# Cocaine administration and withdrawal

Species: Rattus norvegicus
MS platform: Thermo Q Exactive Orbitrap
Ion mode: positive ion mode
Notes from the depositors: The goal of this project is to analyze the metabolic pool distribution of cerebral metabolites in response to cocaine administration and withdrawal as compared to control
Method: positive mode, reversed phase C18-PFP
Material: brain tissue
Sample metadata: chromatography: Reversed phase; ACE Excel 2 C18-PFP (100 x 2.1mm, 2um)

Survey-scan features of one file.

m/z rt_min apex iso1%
875.5 4.65 4.9e4 40
522.0 4.65 3.9e4 -
518.9 4.65 3.8e4 -
245.1 4.65 3.5e4 -
95.8 4.65 1.0e5 -
672.1 4.65 8.3e4 -
538.1 4.65 5.4e4 -
542.8 4.65 4.9e4 -
659.2 4.65 4.2e4 -
672.7 4.65 4.0e4 -
536.2 4.65 3.5e4 -
663.5 4.65 3.3e4 -
550.1 4.66 1.4e5 52
546.7 4.66 7.7e4 53
683.2 4.66 6.9e4 53
539.4 4.66 4.8e4 -
547.3 4.66 4.5e4 -
678.7 4.66 4.3e4 46
670.4 4.66 4.2e4 -
543.2 4.66 4.0e4 -
537.6 4.66 3.7e4 -
527.5 4.66 3.5e4 55
555.5 4.67 6.6e4 46
540.0 4.67 3.7e4 -
694.1 4.68 1.1e5 40
541.8 4.68 9.3e4 -
545.1 4.68 4.2e4 -
548.9 4.68 4.0e4 -
689.7 4.68 3.8e4 -
568.8 4.68 1.4e5 59
705.2 4.68 1.2e5 46
173.0 4.68 1.0e5 -
561.1 4.68 7.7e4 -
557.6 4.68 5.5e4 -
700.9 4.68 4.4e4 -
692.2 4.68 3.4e4 -
573.2 4.69 1.1e5 26
716.2 4.69 9.9e4 38
562.7 4.69 5.5e4 -
175.0 4.69 5.5e4 -
